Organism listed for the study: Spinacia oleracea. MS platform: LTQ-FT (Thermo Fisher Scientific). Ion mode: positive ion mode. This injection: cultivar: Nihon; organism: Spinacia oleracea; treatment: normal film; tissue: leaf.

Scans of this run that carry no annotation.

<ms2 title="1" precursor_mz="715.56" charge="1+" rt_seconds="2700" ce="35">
<x>250.25 369.51 427.13 455.33 535.17 572.83 589.17 590.43 655.50 669.35 671.05 682.84 697.08 697.70</x>
<rel>216 141 141 442 264 283 204 489 167 265 614 178 558 999</rel>
</ms2>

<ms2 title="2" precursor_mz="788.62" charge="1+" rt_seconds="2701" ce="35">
<x>240.10 309.26 445.33 504.28 506.45 518.37 524.35 603.47 605.57 646.21 647.40 649.23 736.50 769.96</x>
<rel>90 117 114 361 999 117 386 251 465 107 142 130 235 187</rel>
</ms2>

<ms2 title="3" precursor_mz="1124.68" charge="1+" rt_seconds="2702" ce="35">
<x>864.40 899.58 994.52 995.55 1037.82 1038.55 1062.63 1065.78 1066.58 1067.52 1096.70 1105.70 1106.61 1107.59</x>
<rel>41 25 36 91 26 68 25 397 999 98 28 71 273 29</rel>
</ms2>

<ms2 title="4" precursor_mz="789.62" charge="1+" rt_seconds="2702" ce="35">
<x>366.08 388.24 496.86 504.27 506.35 523.20 524.20 525.36 593.64 609.45 617.57 627.31 663.67 771.32</x>
<rel>252 121 125 999 489 445 611 535 222 473 153 472 248 133</rel>
</ms2>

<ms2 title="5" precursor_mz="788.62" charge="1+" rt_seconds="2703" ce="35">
<x>366.22 477.31 485.09 504.27 505.37 506.44 522.43 524.34 525.34 537.22 603.35 704.32 710.28 770.66</x>
<rel>50 65 76 999 76 430 146 652 176 116 650 50 135 136</rel>
</ms2>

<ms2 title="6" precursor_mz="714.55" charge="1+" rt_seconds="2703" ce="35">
<x>322.36 328.10 336.26 491.33 516.54 534.59 562.71 573.35 583.94 589.57 626.34 639.79 696.16 696.83</x>
<rel>78 93 81 71 183 329 75 69 101 408 89 206 999 99</rel>
</ms2>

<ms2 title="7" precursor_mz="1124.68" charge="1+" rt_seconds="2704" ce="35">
<x>863.45 864.46 994.47 995.49 1037.56 1038.55 1062.77 1065.53 1066.54 1067.61 1095.65 1096.60 1105.59 1106.59</x>
<rel>39 33 63 85 35 54 27 788 999 57 29 28 188 245</rel>
</ms2>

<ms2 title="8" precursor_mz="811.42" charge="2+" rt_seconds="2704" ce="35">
<x>666.02 680.03 680.86 722.66 736.54 737.45 788.16 793.42 1065.40 1066.39 1164.46 1165.51 1221.52 1222.47</x>
<rel>217 680 65 176 999 152 188 59 86 59 175 132 98 67</rel>
</ms2>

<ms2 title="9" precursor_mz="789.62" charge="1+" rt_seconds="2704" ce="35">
<x>330.85 351.31 444.87 464.29 486.95 488.60 504.39 505.33 506.39 524.21 525.18 605.31 617.29 630.10</x>
<rel>124 182 105 129 113 179 651 242 999 476 249 252 142 148</rel>
</ms2>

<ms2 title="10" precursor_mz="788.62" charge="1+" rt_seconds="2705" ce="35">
<x>335.21 409.04 476.11 504.33 505.16 506.19 524.45 602.17 603.61 605.57 690.25 734.43 736.81 768.34</x>
<rel>292 139 186 402 135 501 999 144 541 269 89 201 332 125</rel>
</ms2>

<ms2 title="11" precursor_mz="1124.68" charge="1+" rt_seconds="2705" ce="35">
<x>863.52 864.45 899.54 994.56 995.61 1037.57 1038.68 1065.54 1066.56 1067.63 1095.57 1096.61 1105.58 1106.58</x>
<rel>39 34 24 95 82 46 66 923 999 58 35 28 210 266</rel>
</ms2>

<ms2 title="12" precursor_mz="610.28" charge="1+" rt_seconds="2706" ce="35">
<x>174.14 195.15 236.21 365.19 366.28 368.14 397.20 398.22 436.10 437.23 448.20 449.22 577.27 578.24</x>
<rel>29 172 80 128 49 99 998 231 130 27 999 216 222 85</rel>
</ms2>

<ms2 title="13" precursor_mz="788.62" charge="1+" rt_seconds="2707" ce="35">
<x>464.09 497.98 503.52 504.28 505.65 506.61 522.41 524.32 602.29 603.64 605.30 705.10 732.38 756.61</x>
<rel>95 67 257 999 94 449 204 301 173 212 94 279 127 255</rel>
</ms2>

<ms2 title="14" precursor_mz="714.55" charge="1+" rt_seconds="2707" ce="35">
<x>235.43 257.19 441.14 496.60 504.67 506.99 516.47 534.24 583.64 589.46 620.15 658.54 661.83 696.27</x>
<rel>49 42 48 53 42 41 55 169 82 352 36 27 38 999</rel>
</ms2>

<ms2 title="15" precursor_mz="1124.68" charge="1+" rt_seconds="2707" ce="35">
<x>864.53 949.61 994.54 995.48 1037.57 1038.60 1065.56 1066.58 1067.58 1096.67 1105.68 1106.64 1107.59</x>
<rel>34 29 22 71 20 59 273 999 79 46 58 260 25</rel>
</ms2>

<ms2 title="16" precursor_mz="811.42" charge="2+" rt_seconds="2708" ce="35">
<x>665.77 666.41 680.03 680.88 722.58 727.96 736.24 737.07 788.06 1065.36 1164.52 1165.53 1221.48 1222.47</x>
<rel>159 215 999 178 242 109 678 966 260 135 313 187 126 109</rel>
</ms2>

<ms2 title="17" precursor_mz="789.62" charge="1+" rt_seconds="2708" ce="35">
<x>274.96 321.25 504.30 505.35 506.34 507.39 522.13 524.22 550.46 604.54 605.57 766.79 770.41 771.46</x>
<rel>154 75 999 89 416 122 152 755 95 77 280 343 97 161</rel>
</ms2>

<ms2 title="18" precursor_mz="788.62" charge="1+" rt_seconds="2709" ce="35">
<x>286.03 291.54 503.24 504.51 506.53 522.23 524.29 577.01 603.67 605.50 630.48 679.94 731.10 752.68</x>
<rel>298 196 237 999 625 554 267 388 668 235 196 817 225 553</rel>
</ms2>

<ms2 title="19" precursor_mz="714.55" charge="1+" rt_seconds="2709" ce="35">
<x>221.06 259.37 276.24 303.37 393.36 516.66 534.20 553.27 573.45 589.45 599.37 675.11 696.26 697.76</x>
<rel>38 59 51 68 51 32 144 96 81 499 37 39 999 68</rel>
</ms2>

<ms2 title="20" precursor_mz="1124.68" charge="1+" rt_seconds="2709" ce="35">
<x>864.52 899.62 949.60 994.49 995.65 1037.58 1038.55 1062.68 1065.54 1066.56 1067.56 1096.63 1105.76 1106.62</x>
<rel>29 22 26 50 81 31 57 21 462 999 52 33 140 228</rel>
</ms2>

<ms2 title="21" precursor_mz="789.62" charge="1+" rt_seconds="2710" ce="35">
<x>394.88 495.24 504.33 505.53 506.42 514.52 522.19 523.24 524.33 525.38 532.60 554.20 559.86 666.97</x>
<rel>163 124 999 318 845 166 246 170 573 234 129 145 327 232</rel>
</ms2>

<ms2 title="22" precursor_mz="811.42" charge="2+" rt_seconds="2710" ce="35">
<x>665.81 666.48 680.02 680.94 722.54 736.54 737.37 788.50 793.43 1066.38 1164.47 1165.51 1221.51 1222.55</x>
<rel>118 136 682 160 171 999 191 122 95 83 236 153 84 90</rel>
</ms2>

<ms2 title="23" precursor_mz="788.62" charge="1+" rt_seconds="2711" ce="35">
<x>248.17 274.49 418.20 438.39 504.44 506.55 522.66 524.38 602.56 603.82 605.39 667.49 742.48 770.64</x>
<rel>69 85 182 66 687 999 294 540 114 89 297 258 100 88</rel>
</ms2>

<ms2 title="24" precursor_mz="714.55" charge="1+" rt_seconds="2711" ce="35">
<x>248.20 313.40 332.35 372.61 404.65 503.00 503.74 504.46 573.45 589.30 599.38 612.19 657.11 696.27</x>
<rel>119 126 135 107 117 370 165 186 81 296 224 136 195 999</rel>
</ms2>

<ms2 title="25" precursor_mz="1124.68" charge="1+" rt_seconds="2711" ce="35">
<x>863.51 864.46 994.52 995.57 1037.54 1038.57 1062.73 1065.54 1066.54 1067.56 1095.54 1096.58 1105.59 1106.60</x>
<rel>30 35 65 81 41 60 21 749 999 32 21 33 174 252</rel>
</ms2>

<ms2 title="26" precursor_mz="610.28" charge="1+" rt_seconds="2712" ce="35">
<x>195.10 224.16 236.18 365.18 366.26 368.16 397.19 398.28 436.19 448.20 449.18 577.22 578.25 592.18</x>
<rel>193 30 90 131 47 120 999 242 106 989 242 244 82 31</rel>
</ms2>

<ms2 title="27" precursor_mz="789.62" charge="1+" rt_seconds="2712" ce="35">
<x>261.23 351.36 434.11 459.38 504.45 522.12 524.45 525.57 544.00 604.35 613.12 706.03 715.80 759.87</x>
<rel>255 857 725 344 772 507 730 999 478 336 409 344 948 699</rel>
</ms2>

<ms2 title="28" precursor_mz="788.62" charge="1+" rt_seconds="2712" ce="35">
<x>283.12 394.29 436.52 504.14 506.54 507.37 522.32 524.33 525.55 572.09 603.50 605.51 615.55 629.62</x>
<rel>50 159 155 672 999 117 59 716 197 170 188 55 154 117</rel>
</ms2>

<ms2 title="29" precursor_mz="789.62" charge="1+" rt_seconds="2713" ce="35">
<x>308.31 315.39 479.07 504.35 505.49 506.44 507.52 524.37 525.33 605.33 613.64 709.45 748.89 770.34</x>
<rel>185 348 166 999 591 506 502 960 410 299 450 471 185 108</rel>
</ms2>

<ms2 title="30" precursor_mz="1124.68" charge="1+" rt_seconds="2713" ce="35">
<x>864.47 994.40 995.49 1037.82 1038.62 1062.67 1065.57 1066.56 1067.51 1096.62 1105.58 1106.63 1107.71</x>
<rel>36 42 98 31 60 21 435 999 62 30 96 284 22</rel>
</ms2>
